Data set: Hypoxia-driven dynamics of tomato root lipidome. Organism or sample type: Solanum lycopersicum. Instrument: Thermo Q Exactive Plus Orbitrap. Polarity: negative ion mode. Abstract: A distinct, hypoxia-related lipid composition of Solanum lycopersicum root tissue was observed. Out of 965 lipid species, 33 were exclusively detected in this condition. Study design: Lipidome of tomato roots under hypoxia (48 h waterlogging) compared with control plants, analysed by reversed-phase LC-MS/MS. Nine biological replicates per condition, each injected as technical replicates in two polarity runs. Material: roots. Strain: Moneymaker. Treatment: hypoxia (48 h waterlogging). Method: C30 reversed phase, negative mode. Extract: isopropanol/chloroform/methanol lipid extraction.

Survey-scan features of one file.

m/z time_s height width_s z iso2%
194.035 43 9.5e4 21 - -
342.855 45 4.0e5 21 - -
147.920 46 3.3e5 23 - -
490.786 46 6.7e4 20 - -
102.932 46 6.3e4 8 - -
171.931 47 6.9e4 43 - -
148.918 48 2.9e5 22 - -
216.853 48 1.6e5 11 - -
151.988 48 1.4e5 21 - -
115.959 48 1.1e5 16 - -
332.827 48 9.5e4 27 - -
106.917 48 7.0e4 21 - -
197.856 48 5.8e4 16 - -
215.846 48 5.8e4 37 - -
137.891 50 5.9e5 5 - -
131.914 50 5.4e5 42 - -
164.896 50 2.7e5 3 - -
101.923 50 2.3e5 26 - -
128.927 50 1.2e5 20 - -
261.914 51 4.5e5 15 - -
365.018 51 3.8e5 14 - -
260.916 51 3.3e5 18 - -
183.897 51 3.1e5 12 - -
182.899 51 1.4e5 6 - -
328.904 51 1.1e5 8 - -
139.907 51 1.0e5 9 - -
129.878 51 9.6e4 9 - -
185.894 51 8.2e4 8 - -
403.140 53 5.2e5 14 - -
157.050 53 5.1e5 12 - -
162.912 53 5.0e5 6 - -
196.946 53 5.0e5 11 - -
384.936 53 4.8e5 8 - -
328.119 53 4.5e5 14 - -
187.024 53 3.9e5 8 - -
222.868 53 3.9e5 6 - -
379.125 53 3.6e5 9 - -
442.894 53 3.3e5 6 - -
464.148 53 3.1e5 8 - -
134.864 53 3.1e5 8 - -
152.995 53 3.0e5 13 - -
304.833 53 2.6e5 7 - -
419.064 53 2.6e5 8 - -
455.170 53 2.5e5 8 - -
213.963 53 2.5e5 8 - -
393.050 53 2.3e5 14 - -
469.193 53 2.3e5 12 - -
659.218 53 2.1e5 6 - -
173.868 53 2.1e5 10 - -
120.926 53 2.1e5 10 - -
237.025 53 2.1e5 9 - -
251.885 53 2.1e5 10 - -
189.003 53 2.0e5 6 - -
232.897 53 2.0e5 6 - -
382.849 53 2.0e5 6 - -
461.164 53 1.8e5 9 - -
162.842 53 1.7e5 6 - -
350.098 53 1.6e5 8 - -
363.130 53 1.6e5 6 - -
164.839 53 1.5e5 8 - -
448.839 53 1.5e5 6 - -
335.099 53 1.3e5 8 - -
137.034 53 1.3e5 6 - -
308.916 54 6.7e5 6 - -
364.878 54 6.7e5 6 - -
254.906 54 6.6e5 9 - -
276.833 54 6.6e5 6 - -
154.880 54 6.5e5 6 - -
348.054 54 6.1e5 6 - -
365.109 54 6.0e5 8 - -
145.013 54 5.9e5 12 - -
247.046 54 5.5e5 9 - -
110.898 54 5.4e5 8 - -
327.122 54 5.1e5 9 - -
366.875 54 4.9e5 6 - -
112.946 54 4.9e5 11 - -
199.024 54 4.9e5 11 - -
322.893 54 4.8e5 8 - -
127.036 54 4.8e5 11 - -
312.865 54 4.7e5 6 - -
358.083 54 4.5e5 12 - -
112.981 54 4.4e5 6 - -
356.846 54 4.3e5 6 - -
244.877 54 4.3e5 8 - -
391.080 54 3.9e5 8 - -
255.028 54 3.6e5 8 - -
357.122 54 3.5e5 11 - -
329.088 54 3.5e5 12 - -
483.109 54 3.5e5 6 - -
447.188 54 3.4e5 12 - -
432.865 54 3.4e5 6 - -
332.922 54 3.2e5 8 - -
459.165 54 3.1e5 6 - -
314.862 54 3.1e5 9 - -
246.874 54 3.1e5 6 - -
256.903 54 3.0e5 8 - -
325.093 54 3.0e5 9 - -
425.159 54 3.0e5 9 - -
439.174 54 3.0e5 9 - -
380.852 54 2.8e5 6 - -
390.881 54 2.8e5 6 - -
318.090 54 2.8e5 9 - -
302.836 54 2.8e5 6 - -
369.132 54 2.8e5 6 - -
423.091 54 2.6e5 11 - -
449.204 54 2.4e5 12 - -
186.917 54 2.3e5 6 - -
435.188 54 2.2e5 12 - -
265.057 54 2.2e5 11 - -
112.979 54 2.1e5 9 - -
143.034 54 2.0e5 16 - -
242.025 54 1.9e5 8 - -
225.061 54 1.7e5 10 - -
453.154 54 1.7e5 8 - -
358.843 54 1.6e5 7 - -
347.099 54 1.5e5 9 - -
371.138 54 1.4e5 8 - -
136.862 54 1.4e5 8 - -
112.972 54 1.3e5 10 - -
250.057 54 1.2e5 6 - -
411.143 54 1.1e5 6 - -
112.996 54 1.0e5 7 - -
261.134 56 5.7e5 11 - -
159.029 56 5.4e5 14 - -
228.993 56 4.9e5 12 - -
348.101 56 4.8e5 9 - -
437.158 56 4.5e5 9 - -
267.028 56 3.9e5 9 - -
248.093 56 2.6e5 9 - -
399.124 56 2.6e5 6 - -
483.201 56 1.7e5 9 - -
269.028 56 1.6e5 8 - -
277.120 56 1.4e5 9 - -
305.069 57 3.6e5 11 - -
257.088 57 2.4e5 9 - -
231.051 57 1.9e5 9 - -
309.120 57 1.8e5 11 - -
329.121 57 1.4e5 8 - -
298.109 57 1.1e5 8 - -
113.023 59 5.4e5 14 - -
269.107 59 5.0e5 9 - -
447.095 59 4.6e5 6 - -
337.151 59 4.4e5 14 - -
181.050 59 4.0e5 9 - -
147.065 59 3.9e5 13 - -
431.229 59 3.8e5 13 - -
305.033 59 3.7e5 9 - -
201.076 59 3.3e5 11 - -
215.092 59 3.3e5 12 - -
193.050 59 3.1e5 10 - -
130.957 59 3.1e5 14 - -
259.064 59 3.1e5 8 - -
301.072 59 2.9e5 11 - -
281.106 59 2.7e5 6 - -
117.018 59 2.7e5 16 - -
203.092 59 2.5e5 14 - -
167.034 59 2.4e5 8 - -
189.076 59 2.4e5 15 - -
241.108 59 2.3e5 14 - -
161.025 59 2.1e5 6 - -
356.200 59 2.1e5 8 - -
277.037 59 2.0e5 11 - -
253.108 59 1.9e5 9 - -
203.056 59 1.9e5 9 - -
177.019 59 1.8e5 9 - -
192.066 59 1.7e5 11 - -
253.093 59 1.4e5 16 - -
262.912 59 1.4e5 12 - -
185.045 59 1.1e5 13 - -
205.014 61 6.7e5 6 - -
213.113 61 6.5e5 11 - -
227.092 61 6.4e5 13 - -
332.992 61 6.4e5 14 - -
388.211 61 6.3e5 9 - -
341.197 61 6.1e5 11 - -
228.160 61 5.9e5 8 - -
197.081 61 5.8e5 11 - -
225.113 61 5.8e5 8 - -
479.214 61 5.8e5 8 - -
157.086 61 5.3e5 11 - -
243.124 61 5.3e5 10 - -
497.225 61 5.1e5 6 - -
265.120 61 5.1e5 8 - -
203.128 61 4.8e5 8 - -
175.097 61 4.6e5 8 - -
257.140 61 4.6e5 9 - -
189.113 61 4.6e5 8 - -
117.054 61 4.5e5 10 - -
213.076 61 4.5e5 14 - -
217.108 61 4.4e5 10 - -
238.072 61 4.3e5 9 - -
474.177 61 4.3e5 16 - -
186.113 61 4.3e5 14 - -
204.017 61 4.3e5 6 - -
177.055 61 4.2e5 8 - -
163.039 61 4.2e5 10 - -
224.093 61 3.9e5 8 - -
149.023 61 3.7e5 10 - -
279.135 61 3.6e5 8 - -
103.039 61 3.5e5 16 - -
493.229 61 3.5e5 11 - -
357.193 61 3.3e5 9 - -
165.055 61 3.2e5 9 - -
214.144 61 3.2e5 10 - -
143.070 61 3.1e5 9 - -
147.044 61 3.1e5 14 - -
214.108 61 3.0e5 6 - -
227.071 61 3.0e5 6 - -
207.066 61 3.0e5 8 - -
281.140 61 3.0e5 6 - -
115.019 61 2.7e5 6 - -
229.108 61 2.7e5 14 - -
165.030 61 2.6e5 6 - -
291.136 61 2.6e5 11 - -
417.214 61 2.6e5 12 - -
301.129 61 2.4e5 6 - -
231.087 61 2.4e5 12 - -
379.162 61 2.4e5 12 - -
231.124 61 2.3e5 11 - -
245.139 61 2.2e5 14 - -
287.143 61 2.2e5 5 - -
358.130 61 2.1e5 11 - -
273.135 61 2.1e5 11 - -
161.081 61 2.1e5 11 - -
180.066 61 2.0e5 19 - -
464.229 61 2.0e5 13 - -
259.119 61 1.9e5 12 - -
155.107 61 1.9e5 9 - -
309.146 61 1.9e5 6 - -
179.034 61 1.9e5 9 - -
273.098 61 1.9e5 6 - -
299.187 61 1.9e5 13 - -
183.066 61 1.8e5 14 - -
154.014 61 1.8e5 11 - -
583.261 61 1.8e5 6 - -
151.022 61 1.8e5 6 - -
465.198 61 1.7e5 12 - -
245.103 61 1.7e5 10 - -
105.016 61 1.7e5 6 - -
267.124 61 1.6e5 11 - -
161.045 61 1.6e5 11 - -
309.098 61 1.6e5 11 - -
463.183 61 1.6e5 11 - -
118.029 61 1.6e5 6 - -
278.088 61 1.5e5 12 - -
271.119 61 1.5e5 9 - -
122.023 61 1.5e5 24 - -
131.060 61 1.4e5 14 - -
275.151 61 1.4e5 14 - -
297.135 61 1.4e5 8 - -
207.051 61 1.4e5 13 - -
222.077 61 1.3e5 9 - -
445.244 61 1.3e5 9 - -
415.198 61 1.2e5 12 - -
331.123 62 4.5e5 13 - -
183.102 62 4.5e5 9 - -
366.229 62 4.2e5 6 - -
156.066 62 4.2e5 6 - -
170.832 62 4.0e5 8 - -
257.103 62 3.3e5 8 - -
327.182 62 3.3e5 8 - -
425.182 62 3.3e5 9 - -
135.044 62 3.1e5 10 - -
343.213 62 3.1e5 17 - -
305.118 62 3.0e5 9 - -
181.086 62 3.0e5 9 - -
271.155 62 2.9e5 11 - -
467.215 62 2.8e5 6 - -
331.105 62 2.5e5 9 - -
303.145 62 2.4e5 11 - -
353.161 62 2.2e5 6 - -
321.171 62 2.2e5 11 - -
155.070 62 2.0e5 13 - -
247.119 62 1.7e5 11 - -
611.256 62 1.6e5 13 - -
115.039 62 1.4e5 56 - -
195.066 62 1.2e5 13 - -
162.019 62 9.5e4 22 - -
385.188 64 3.0e5 6 - -
125.096 64 2.4e5 8 - -
159.938 64 2.3e5 8 - -
135.029 64 1.9e5 19 - -
105.018 64 1.9e5 11 - -
171.946 64 1.3e5 11 - -
353.198 64 1.1e5 9 - -
229.144 65 5.6e5 13 - -
711.361 65 5.0e5 6 - -
283.155 65 4.7e5 17 - -
150.001 65 4.3e5 11 - -
199.133 65 4.3e5 11 - -
130.086 65 4.1e5 9 - -
152.034 65 4.0e5 8 - -
232.044 65 3.6e5 17 - -
120.011 65 3.5e5 8 - -
438.214 65 3.1e5 8 - -
153.091 65 2.6e5 8 - -
217.144 65 2.1e5 8 - -
271.028 65 1.8e5 8 - -
285.171 65 1.7e5 13 - -
197.118 65 1.6e5 17 - -
195.102 65 1.3e5 6 - -
259.192 65 1.1e5 13 - -
270.143 65 1.0e5 10 - -
189.931 65 9.4e4 9 - -
174.040 67 6.2e5 8 - -
538.115 67 5.1e5 6 - -
333.171 67 5.0e5 9 - -
239.071 67 4.8e5 6 - -
456.188 67 4.6e5 6 - -
539.122 67 4.2e5 6 - -
112.982 67 3.8e5 11 - -
185.118 67 3.6e5 9 - -
311.187 67 2.9e5 13 - -
115.002 67 2.9e5 20 - -
493.117 67 2.3e5 6 - -
213.149 67 2.1e5 13 - -
164.071 67 1.7e5 10 - -
259.039 67 1.3e5 8 - -
166.982 67 9.5e4 115 - -
243.160 68 6.2e5 13 - -
421.208 68 3.7e5 8 - -
551.179 68 3.2e5 8 - -
315.182 68 2.5e5 13 - -
337.128 68 2.4e5 6 - -
495.287 68 2.3e5 8 - -
346.203 68 2.2e5 9 - -
209.154 68 2.1e5 10 - -
413.143 68 1.9e5 10 - -
471.224 68 1.8e5 6 - -
268.156 68 1.8e5 8 - -
340.213 70 6.0e5 8 - -
231.160 70 5.9e5 6 - -
257.176 70 5.5e5 8 - -
209.118 70 5.1e5 6 - -
296.150 70 4.7e5 10 - -
392.094 70 4.3e5 6 - -
435.224 70 4.1e5 8 - -
331.150 70 3.8e5 5 - -
319.176 70 3.6e5 8 - -
207.139 70 3.1e5 8 - -
318.192 70 3.1e5 6 - -
287.223 70 3.0e5 11 - -
325.166 70 2.8e5 6 - -
285.207 70 2.5e5 11 - -
283.192 70 2.0e5 11 - -
329.197 70 2.0e5 11 - -
305.176 70 1.7e5 14 - -
199.804 72 6.0e5 5 - -
277.184 72 5.8e5 5 - -
146.922 72 5.8e5 17 - -
249.150 72 4.9e5 13 - -
194.082 72 4.7e5 8 - -
201.149 72 4.6e5 10 - -
295.155 72 4.3e5 16 - -
225.149 72 3.7e5 8 - -
367.086 72 3.4e5 10 - -
357.229 72 3.4e5 10 - -
271.192 72 3.2e5 6 - -
101.059 72 3.1e5 11 - -
313.239 72 2.8e5 8 - -
307.192 72 2.5e5 13 - -
211.134 72 2.4e5 16 - -
273.171 72 2.3e5 14 - -
355.213 72 2.3e5 32 - -
174.828 72 2.2e5 8 - -
341.161 72 2.1e5 14 - -
281.176 72 1.8e5 13 - -
155.865 72 1.4e5 10 - -
245.176 72 1.2e5 8 - -
361.133 72 1.1e5 10 - -
428.070 72 1.1e5 8 - -
351.218 72 1.1e5 8 - -
167.974 72 1.1e5 62 - -
242.082 73 5.5e5 8 - -
163.839 73 4.9e5 8 - -
135.894 73 4.7e5 11 - -
165.836 73 4.2e5 8 - -
172.829 73 4.0e5 10 - -
381.153 73 3.7e5 11 - -
367.209 73 3.3e5 8 - -
397.148 73 3.1e5 11 - -
539.313 73 3.0e5 6 - -
412.084 73 2.9e5 13 - -
428.244 73 1.9e5 6 - -
215.165 73 1.9e5 13 - -
339.233 73 1.8e5 10 - -
303.137 73 1.7e5 11 - -
227.165 73 1.7e5 5 - -
473.291 73 1.6e5 5 - -
137.891 73 1.6e5 10 - -
295.191 73 1.5e5 10 - -
383.243 73 1.4e5 10 - -
385.221 73 1.2e5 11 - -
243.033 73 8.9e4 11 - -
219.878 73 7.9e4 48 - -
255.160 75 6.6e5 25 1 -
251.110 75 3.3e5 8 - -
179.892 75 3.0e5 10 - -
293.870 75 3.0e5 10 - -
303.973 75 2.9e5 6 - -
